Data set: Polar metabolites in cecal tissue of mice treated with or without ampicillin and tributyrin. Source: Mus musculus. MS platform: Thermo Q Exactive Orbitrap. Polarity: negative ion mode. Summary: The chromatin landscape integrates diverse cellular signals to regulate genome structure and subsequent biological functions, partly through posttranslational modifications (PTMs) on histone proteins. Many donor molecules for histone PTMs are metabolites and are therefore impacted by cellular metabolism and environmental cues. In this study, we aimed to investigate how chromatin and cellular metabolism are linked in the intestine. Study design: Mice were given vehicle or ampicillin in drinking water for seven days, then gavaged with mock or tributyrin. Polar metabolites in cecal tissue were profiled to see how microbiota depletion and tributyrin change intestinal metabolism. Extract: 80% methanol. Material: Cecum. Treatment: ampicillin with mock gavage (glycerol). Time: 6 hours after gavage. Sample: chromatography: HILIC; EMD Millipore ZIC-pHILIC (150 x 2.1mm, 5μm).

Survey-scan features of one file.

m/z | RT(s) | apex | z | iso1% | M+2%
84.009 | 1081 | 4.3e5 | - | - | -
259.013 | 1085 | 4.0e5 | 1 | 6 | -
246.992 | 1087 | 3.5e5 | - | - | -
236.023 | 1091 | 3.3e5 | 1 | 7 | 5
633.128 | 1091 | 5.4e5 | 1 | 24 | 10
611.145 | 1095 | 1.7e7 | 1 | 26 | 10
649.101 | 1097 | 1.6e6 | 1 | 25 | 17
687.057 | 1097 | 6.2e5 | 1 | 29 | 25
305.069 | 1099 | 9.3e5 | 2 | 25 | -
88.988 | 1099 | 7.2e5 | 1 | 2 | -
469.204 | 1099 | 9.3e5 | 1 | 20 | 5
725.013 | 1099 | 3.4e5 | 1 | 37 | 32
173.009 | 1100 | 1.3e6 | 1 | 6 | -
129.019 | 1100 | 8.1e5 | 1 | 5 | 1
85.030 | 1100 | 3.2e5 | 1 | 4 | -
96.960 | 1110 | 2.3e6 | - | - | -
128.960 | 1120 | 1.2e7 | 1 | 2 | 8
191.020 | 1124 | 2.2e6 | 1 | 7 | 2
100.965 | 1124 | 7.5e5 | - | - | -
95.986 | 1126 | 4.4e5 | - | - | -
123.981 | 1126 | 3.7e5 | - | - | -
116.960 | 1126 | 3.3e5 | - | - | -
106.041 | 1132 | 4.4e5 | - | - | -
128.010 | 1134 | 1.3e6 | - | - | -
234.924 | 1138 | 3.8e5 | - | - | -
84.991 | 1147 | 6.7e6 | - | - | -
218.950 | 1147 | 1.3e6 | 1 | 4 | -
180.973 | 1147 | 9.1e5 | - | - | -
108.007 | 1147 | 3.4e5 | 1 | 5 | -
112.986 | 1149 | 4.3e7 | 1 | 2 | 1
152.978 | 1149 | 1.8e6 | 1 | 3 | -
56.996 | 1149 | 1.1e6 | - | - | -
248.960 | 1149 | 8.4e5 | - | - | -
190.955 | 1149 | 6.5e5 | - | - | -
100.986 | 1149 | 5.9e5 | - | - | -
220.965 | 1149 | 3.9e5 | - | - | -
286.937 | 1149 | 3.8e5 | - | - | -
258.942 | 1149 | 3.2e5 | - | - | -
145.098 | 1151 | 6.8e5 | - | - | -
173.104 | 1176 | 8.2e5 | 1 | 6 | -
128.010 | 1184 | 1.4e6 | - | - | -
84.009 | 1208 | 4.0e5 | - | - | -
116.929 | 1234 | 1.7e6 | - | - | -
194.906 | 1234 | 4.8e5 | - | - | -
158.979 | 1508 | 5.2e5 | - | - | -
174.956 | 1508 | 3.8e5 | - | - | -
178.978 | 1602 | 4.7e5 | - | - | -
107.036 | 1659 | 3.8e5 | - | - | -
107.036 | 1717 | 4.9e5 | - | - | -
109.041 | 1717 | 3.5e5 | - | - | -
88.041 | 1721 | 4.0e5 | - | - | -
106.041 | 1768 | 3.4e6 | - | - | -
107.036 | 1768 | 6.1e5 | - | - | -
106.041 | 1784 | 4.7e6 | 1 | 6 | -
107.036 | 1784 | 7.6e5 | - | - | -
109.041 | 1784 | 5.4e5 | - | - | -
110.036 | 1784 | 3.7e5 | - | - | -
92.026 | 1784 | 3.3e5 | - | - | -
